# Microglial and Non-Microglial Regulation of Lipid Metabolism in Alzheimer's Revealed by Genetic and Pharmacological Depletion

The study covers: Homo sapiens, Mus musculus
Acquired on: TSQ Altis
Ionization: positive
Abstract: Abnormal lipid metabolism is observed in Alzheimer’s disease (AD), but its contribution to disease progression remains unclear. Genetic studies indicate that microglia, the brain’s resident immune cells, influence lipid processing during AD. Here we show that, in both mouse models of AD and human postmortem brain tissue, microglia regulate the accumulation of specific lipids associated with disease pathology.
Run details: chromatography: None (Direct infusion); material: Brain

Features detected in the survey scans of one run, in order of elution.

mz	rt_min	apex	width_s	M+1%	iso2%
691.3	5.06	5.5e5	9	-	-
755.1	5.06	4.4e5	246	-	-
625.2	5.07	4.6e5	251	-	-
631.4	5.08	7.0e5	273	-	-
625.7	5.08	6.9e5	247	-	-
627.3	5.08	6.4e5	264	54	-
626.9	5.08	5.6e5	15	-	-
896.5	5.08	5.1e5	266	-	-
670.2	5.08	4.7e5	252	-	-
610.4	5.08	4.6e5	251	-	-
601.2	5.10	5.9e5	14	-	-
603.4	5.10	5.9e5	259	-	-
801.7	5.10	5.8e5	250	-	-
659.4	5.10	4.7e5	291	-	-
945.9	5.11	7.2e5	7	-	-
841.3	5.11	5.2e5	7	-	-
604.4	5.11	4.7e5	266	-	-
651.7	5.11	4.5e5	250	-	-
974.5	5.12	4.7e5	59	-	-
660.9	5.12	4.7e5	8	-	-
623.3	5.12	4.6e5	264	-	-
888.0	5.14	6.8e5	12	-	-
615.2	5.14	5.7e5	276	-	-
861.5	5.14	4.9e5	32	-	-
988.5	5.14	4.6e5	17	-	-
778.5	5.15	8.2e5	297	-	-
611.6	5.15	5.3e5	274	-	-
899.5	5.15	4.9e5	275	-	-
606.4	5.15	4.8e5	13	-	-
929.6	5.16	6.0e5	77	-	-
904.2	5.16	5.3e5	6	-	-
664.4	5.16	5.2e5	273	-	-
902.5	5.16	5.1e5	265	-	-
658.7	5.16	4.9e5	14	-	-
750.8	5.16	4.8e5	16	-	-
930.2	5.18	5.1e5	12	72	-
932.4	5.18	4.9e5	292	-	-
913.5	5.18	4.7e5	259	-	-
889.7	5.18	4.6e5	18	-	-
748.7	5.19	1.0e6	10	-	-
748.2	5.19	7.4e5	255	-	-
852.5	5.19	6.9e5	295	-	-
886.3	5.19	5.0e5	6	-	-
925.4	5.19	4.9e5	298	-	-
872.1	5.19	4.6e5	8	-	-
648.5	5.19	4.4e5	6	-	-
992.3	5.20	7.1e5	257	-	-
991.3	5.20	6.2e5	5	-	-
866.5	5.20	5.6e5	263	-	-
828.7	5.20	4.7e5	6	-	-
928.6	5.22	4.5e5	262	-	-
710.3	5.23	5.7e5	22	-	-
922.4	5.23	5.2e5	11	61	-
712.3	5.24	8.6e5	9	-	-
710.9	5.24	5.2e5	10	-	-
870.3	5.24	5.1e5	9	74	-
714.5	5.24	5.0e5	47	-	-
749.5	5.24	5.0e5	257	-	-
607.3	5.26	5.7e5	14	-	-
892.7	5.26	5.2e5	21	-	-
641.2	5.27	7.0e5	313	-	-
839.5	5.27	6.9e5	286	-	-
609.5	5.27	6.0e5	16	-	-
606.1	5.27	5.0e5	272	-	-
929.4	5.27	4.6e5	14	-	-
912.9	5.28	4.6e5	262	-	-
773.4	5.30	7.7e5	9	-	-
824.1	5.30	6.6e5	5	-	-
629.5	5.30	5.6e5	269	-	-
685.4	5.30	5.3e5	264	-	-
668.8	5.30	4.7e5	14	-	-
936.4	5.31	4.9e5	305	-	-
801.3	5.32	8.0e5	9	-	-
675.5	5.32	4.7e5	40	-	-
672.9	5.32	4.6e5	18	-	-
946.1	5.34	5.3e5	3	-	-
758.3	5.34	5.1e5	8	-	-
604.9	5.34	4.7e5	26	-	-
747.1	5.34	4.7e5	273	-	-
961.8	5.34	4.6e5	11	-	-
730.8	5.34	4.5e5	6	-	-
830.5	5.35	6.8e5	20	76	-
862.9	5.35	5.5e5	7	-	-
888.4	5.35	5.1e5	35	-	-
610.8	5.35	4.7e5	19	-	-
897.7	5.35	4.5e5	11	-	-
637.3	5.36	1.9e6	5	-	-
636.4	5.36	9.4e5	5	-	-
639.3	5.36	6.7e5	10	-	-
611.2	5.36	5.8e5	275	-	-
640.4	5.36	5.2e5	35	-	-
964.2	5.36	5.0e5	12	-	-
645.6	5.36	4.5e5	14	-	-
609.1	5.38	6.0e5	30	-	-
720.3	5.38	5.4e5	22	-	-
891.5	5.38	4.9e5	30	-	-
648.3	5.38	4.9e5	46	-	-
634.4	5.38	4.6e5	26	-	-
981.5	5.39	6.7e5	17	65	-
879.5	5.39	6.1e5	324	-	-
980.5	5.39	5.5e5	87	-	-
653.0	5.39	4.5e5	7	-	-
927.9	5.39	4.4e5	275	78	-
911.4	5.40	8.7e5	6	62	-
910.4	5.40	6.5e5	309	-	-
725.1	5.40	4.7e5	11	-	-
627.3	5.40	4.7e5	23	-	-
651.3	5.42	7.8e5	283	-	-
783.3	5.42	7.8e5	5	-	-
899.1	5.42	4.8e5	11	-	-
990.4	5.42	4.5e5	51	-	-
954.5	5.42	4.5e5	56	-	-
890.2	5.42	4.4e5	6	-	-
617.4	5.43	6.6e5	56	-	-
852.0	5.43	5.8e5	12	62	-
844.7	5.43	5.4e5	9	-	-
606.9	5.43	5.1e5	11	-	-
642.3	5.43	5.0e5	273	-	-
916.1	5.43	5.0e5	7	-	-
731.2	5.43	4.6e5	7	-	-
761.8	5.43	4.5e5	20	-	-
635.1	5.44	6.1e5	272	-	-
699.0	5.44	5.0e5	14	-	-
762.7	5.44	4.9e5	7	-	-
603.3	5.46	6.4e5	26	-	-
746.2	5.46	5.2e5	26	-	-
710.6	5.46	5.0e5	13	-	-
880.2	5.46	4.5e5	26	-	-
663.3	5.47	5.7e5	22	-	-
948.5	5.47	5.0e5	291	81	-
685.0	5.47	4.9e5	12	-	-
937.1	5.48	5.3e5	16	-	-
924.4	5.48	5.0e5	91	-	-
749.4	5.48	4.8e5	26	-	-
638.8	5.48	4.7e5	6	-	-
679.0	5.50	6.7e5	12	-	-
937.4	5.50	5.0e5	40	-	-
933.6	5.50	4.6e5	38	-	-
726.5	5.51	1.2e6	3	64	-
830.3	5.51	6.7e5	22	-	-
747.4	5.51	5.5e5	53	-	-
960.6	5.52	4.9e5	21	-	-
657.2	5.54	5.0e5	10	-	-
910.0	5.54	4.5e5	23	-	-
733.6	5.54	4.5e5	10	-	-
775.7	5.55	5.7e5	4	-	-
734.9	5.55	5.3e5	6	-	-
876.5	5.56	5.6e5	307	-	-
605.4	5.56	5.4e5	40	-	-
943.2	5.56	4.8e5	22	-	-
918.3	5.56	4.6e5	14	-	-
899.5	5.58	4.5e5	26	-	-
647.0	5.58	4.4e5	21	-	-
634.8	5.59	7.9e5	11	-	-
635.3	5.59	7.0e5	20	-	-
633.4	5.59	5.1e5	320	-	-
724.7	5.59	4.8e5	6	-	-
994.4	5.59	4.5e5	17	99	-
756.8	5.60	5.4e5	5	-	-
631.0	5.60	5.1e5	11	-	-
979.5	5.60	4.8e5	11	-	-
986.6	5.60	4.5e5	333	-	-
902.3	5.60	4.5e5	13	-	-
666.9	5.60	4.5e5	8	-	-
750.7	5.62	6.2e5	7	-	-
862.3	5.62	5.8e5	6	-	-
877.8	5.62	4.6e5	8	-	-
845.6	5.62	4.5e5	6	-	-
846.5	5.63	5.8e5	22	-	-
645.6	5.63	4.9e5	14	-	-
674.7	5.63	4.9e5	15	-	-
658.3	5.63	4.5e5	13	-	-
691.5	5.64	9.6e5	5	-	-
609.4	5.64	5.3e5	7	-	-
890.4	5.64	5.1e5	303	-	-
941.9	5.64	4.5e5	10	-	-
660.8	5.64	4.4e5	22	-	-
832.8	5.66	8.3e5	6	-	-
649.4	5.66	4.9e5	306	-	-
857.4	5.66	4.6e5	298	-	-
651.0	5.67	7.5e5	12	-	-
877.5	5.67	5.5e5	330	-	-
630.3	5.67	5.0e5	24	-	-
649.9	5.67	5.0e5	6	-	-
944.5	5.67	4.9e5	38	-	-
608.7	5.67	4.8e5	10	-	-
654.9	5.67	4.7e5	34	-	-
928.5	5.67	4.6e5	24	-	-
778.7	5.68	8.4e5	18	-	-
893.4	5.68	4.8e5	20	-	-
625.0	5.68	4.7e5	37	-	-
684.5	5.68	4.6e5	312	-	-
764.7	5.70	7.3e5	6	-	-
700.0	5.70	6.8e5	10	-	-
891.2	5.70	5.1e5	14	-	-
889.3	5.70	4.5e5	9	-	-
846.3	5.71	6.0e5	12	-	-
908.5	5.71	5.0e5	51	-	-
872.4	5.72	5.7e5	28	-	-
844.6	5.72	5.5e5	6	-	-
